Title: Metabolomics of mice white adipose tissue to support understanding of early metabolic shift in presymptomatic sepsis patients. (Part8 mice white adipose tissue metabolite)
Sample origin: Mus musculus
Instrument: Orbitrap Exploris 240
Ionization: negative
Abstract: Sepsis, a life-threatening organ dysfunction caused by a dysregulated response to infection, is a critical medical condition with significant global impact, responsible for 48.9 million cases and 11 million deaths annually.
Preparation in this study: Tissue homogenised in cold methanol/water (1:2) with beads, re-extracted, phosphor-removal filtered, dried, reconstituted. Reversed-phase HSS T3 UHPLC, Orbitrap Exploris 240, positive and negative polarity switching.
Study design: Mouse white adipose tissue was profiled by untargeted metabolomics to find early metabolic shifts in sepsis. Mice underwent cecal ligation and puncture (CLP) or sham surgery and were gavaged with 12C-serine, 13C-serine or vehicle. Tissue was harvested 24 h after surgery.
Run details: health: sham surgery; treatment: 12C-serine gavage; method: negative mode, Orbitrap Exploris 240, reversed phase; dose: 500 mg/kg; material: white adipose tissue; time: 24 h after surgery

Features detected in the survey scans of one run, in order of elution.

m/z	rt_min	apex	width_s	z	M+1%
515.823	10.01	4.5e4	47	-	-
507.876	10.01	3.6e4	4	-	-
201.866	10.01	3.2e4	7	-	-
128.871	10.01	3.1e4	5	-	-
284.877	10.01	2.7e4	3	-	-
186.114	10.01	2.6e4	7	-	-
394.817	10.03	3.9e4	43	-	-
348.839	10.03	3.5e4	10	-	-
136.906	10.03	2.8e4	13	-	-
407.187	10.04	1.3e5	7	1	21
424.178	10.04	5.8e4	6	-	-
553.118	10.04	5.2e4	5	-	-
147.942	10.04	3.4e4	42	-	-
330.827	10.04	3.1e4	4	-	-
102.934	10.05	7.4e4	7	-	-
475.175	10.05	6.0e4	5	-	-
365.884	10.05	4.0e4	23	-	-
214.880	10.05	3.6e4	14	-	-
141.868	10.05	3.5e4	8	-	-
147.935	10.05	2.7e4	5	-	-
341.076	10.06	7.1e4	4	-	-
485.130	10.06	7.1e4	6	-	-
390.098	10.06	6.2e4	3	-	-
366.090	10.06	4.7e4	3	-	-
370.041	10.06	4.6e4	3	-	-
174.926	10.06	4.2e4	34	-	-
689.093	10.07	3.6e4	5	-	-
246.908	10.07	3.5e4	4	-	-
123.911	10.07	3.4e4	16	-	-
102.933	10.08	7.5e4	3	-	-
530.867	10.08	5.8e4	59	-	-
191.932	10.08	5.6e4	5	-	-
178.961	10.08	2.9e4	5	-	-
187.098	10.08	2.8e4	8	-	-
219.951	10.09	9.4e4	4	-	-
216.869	10.09	2.8e4	10	-	-
678.797	10.09	2.6e4	9	-	-
333.864	10.10	3.9e4	8	-	-
539.826	10.10	3.5e4	7	-	-
244.884	10.10	3.1e4	5	-	-
426.103	10.10	3.1e4	6	-	-
267.934	10.10	2.6e4	4	-	-
223.901	10.11	9.9e4	5	-	-
241.914	10.11	6.5e4	19	-	-
452.923	10.11	4.1e4	25	-	-
221.842	10.11	3.9e4	16	-	-
271.874	10.11	3.7e4	47	-	-
202.929	10.11	3.3e4	7	-	-
483.791	10.11	3.1e4	3	-	-
606.787	10.11	3.0e4	13	-	-
199.894	10.11	2.8e4	9	-	-
544.819	10.12	4.1e4	49	-	-
507.876	10.12	4.0e4	14	-	-
266.896	10.12	4.0e4	47	-	-
180.919	10.12	3.5e4	20	-	-
347.841	10.12	3.5e4	6	-	-
171.947	10.12	3.5e4	5	-	-
417.849	10.12	3.5e4	14	-	-
204.974	10.12	3.0e4	17	-	-
100.953	10.14	3.5e4	5	-	-
477.778	10.14	3.4e4	13	-	-
372.900	10.14	3.3e4	15	-	-
314.848	10.14	3.2e4	7	-	-
189.889	10.14	3.2e4	9	-	-
816.710	10.14	3.1e4	6	-	-
408.842	10.14	3.1e4	9	-	-
538.826	10.14	2.9e4	26	-	-
190.934	10.15	8.2e4	200	-	-
102.934	10.15	7.9e4	6	-	-
756.740	10.15	3.7e4	14	-	-
124.891	10.15	3.7e4	19	-	-
214.926	10.15	3.1e4	5	-	-
343.893	10.16	4.3e4	30	-	-
309.857	10.17	4.3e4	83	-	-
748.724	10.17	4.0e4	20	-	-
319.890	10.17	3.5e4	24	-	-
223.901	10.18	1.3e5	13	-	-
127.942	10.18	5.2e4	30	-	-
131.944	10.18	3.8e4	14	-	-
263.866	10.18	3.7e4	25	-	-
398.887	10.18	3.7e4	54	-	-
89.941	10.18	3.7e4	7	-	-
305.870	10.18	3.6e4	27	-	-
174.951	10.18	3.3e4	17	-	-
462.878	10.19	8.1e4	27	-	-
598.854	10.19	5.1e4	38	-	-
463.890	10.19	4.3e4	45	-	-
402.851	10.19	3.2e4	11	-	-
228.897	10.19	3.0e4	3	-	-
535.807	10.19	2.7e4	11	-	-
594.839	10.20	3.5e4	17	-	-
355.850	10.20	3.3e4	15	-	-
403.849	10.20	3.3e4	11	-	-
306.908	10.20	2.9e4	5	-	-
494.816	10.20	2.8e4	6	-	-
134.988	10.20	2.6e4	9	-	-
219.951	10.21	9.8e4	14	-	-
178.904	10.22	4.4e4	115	-	-
347.841	10.22	3.6e4	3	-	-
130.984	10.22	3.3e4	9	-	-
191.932	10.23	6.0e4	11	-	-
212.921	10.23	6.0e4	75	-	-
159.887	10.23	4.5e4	57	-	-
101.981	10.23	3.9e4	39	-	-
451.808	10.23	3.0e4	10	-	-
321.872	10.25	3.6e4	26	-	-
404.954	10.25	3.2e4	10	-	-
100.953	10.25	3.0e4	9	-	-
790.695	10.26	3.7e4	23	-	-
557.871	10.26	3.4e4	12	-	-
100.905	10.26	3.4e4	7	-	-
214.926	10.26	3.0e4	5	-	-
330.827	10.26	2.9e4	12	-	-
328.891	10.26	2.7e4	15	-	-
407.187	10.27	4.9e4	4	-	-
384.874	10.27	4.4e4	24	-	-
617.767	10.27	4.1e4	22	-	-
293.179	10.27	3.3e4	22	-	-
522.776	10.27	3.1e4	13	-	-
552.775	10.27	2.8e4	6	-	-
146.943	10.27	2.6e4	11	-	-
657.749	10.28	6.5e4	57	-	-
556.720	10.28	4.0e4	72	-	-
414.851	10.28	3.2e4	16	-	-
157.863	10.28	3.2e4	28	-	-
248.922	10.28	3.2e4	13	-	-
464.164	10.28	3.1e4	5	-	-
667.704	10.28	2.9e4	6	-	-
450.843	10.28	2.6e4	10	-	-
102.933	10.29	7.5e4	5	-	-
380.922	10.29	4.2e4	82	-	-
151.884	10.30	7.4e4	15	-	-
434.153	10.30	4.2e4	5	-	-
214.880	10.30	3.9e4	20	-	-
320.834	10.30	3.5e4	18	-	-
333.864	10.30	3.5e4	24	-	-
174.961	10.30	2.6e4	11	-	-
557.813	10.31	3.3e4	10	-	-
236.879	10.31	2.8e4	5	-	-
159.008	10.31	2.6e4	11	-	-
176.949	10.32	3.9e4	33	-	-
355.849	10.32	3.5e4	18	-	-
550.799	10.32	3.2e4	18	-	-
299.259	10.32	3.2e4	9	-	-
167.923	10.32	2.8e4	9	-	-
690.750	10.33	4.5e4	16	-	-
616.768	10.33	3.5e4	14	-	-
357.922	10.33	3.5e4	25	-	-
582.881	10.33	3.4e4	13	-	-
285.853	10.33	3.2e4	5	-	-
264.889	10.33	3.1e4	9	-	-
679.705	10.33	2.9e4	12	-	-
454.134	10.33	2.7e4	9	-	-
260.902	10.34	3.8e4	8	-	-
309.857	10.34	3.5e4	13	-	-
284.878	10.34	3.4e4	9	-	-
348.839	10.34	3.4e4	13	-	-
241.914	10.34	3.3e4	7	-	-
216.871	10.34	3.2e4	5	-	-
181.907	10.34	3.1e4	14	-	-
744.784	10.34	2.9e4	11	-	-
189.889	10.34	2.8e4	10	-	-
221.842	10.36	3.2e4	11	-	-
306.908	10.36	3.2e4	5	-	-
553.876	10.36	3.0e4	3	-	-
624.755	10.37	5.3e4	137	-	-
518.831	10.37	4.6e4	36	-	-
324.908	10.37	3.8e4	41	-	-
522.777	10.37	3.3e4	5	-	-
344.864	10.37	3.3e4	11	-	-
538.826	10.37	3.2e4	7	-	-
119.033	10.37	3.2e4	6	-	-
525.771	10.37	2.8e4	9	-	-
192.890	10.37	2.7e4	7	-	-
669.749	10.38	4.0e4	22	-	-
778.711	10.38	3.9e4	18	-	-
579.812	10.38	3.0e4	10	-	-
251.915	10.38	2.7e4	15	-	-
343.893	10.39	3.6e4	40	-	-
488.778	10.39	3.0e4	14	-	-
592.763	10.39	3.0e4	6	-	-
678.797	10.39	2.8e4	7	-	-
237.959	10.39	2.8e4	6	-	-
219.950	10.40	9.1e4	23	-	-
860.679	10.40	3.7e4	28	-	-
100.905	10.40	3.2e4	5	-	-
128.871	10.40	2.9e4	10	-	-
417.850	10.41	3.4e4	5	-	-
102.934	10.42	8.2e4	7	-	-
141.936	10.42	3.5e4	29	-	-
191.946	10.42	2.7e4	5	-	-
276.896	10.42	2.7e4	5	-	-
187.873	10.42	2.7e4	7	-	-
223.951	10.43	4.1e4	23	-	-
299.824	10.43	3.4e4	6	-	-
89.941	10.43	3.2e4	13	-	-
403.849	10.43	2.8e4	10	-	-
189.940	10.43	2.6e4	7	-	-
256.867	10.44	4.3e4	50	-	-
271.874	10.44	4.0e4	17	-	-
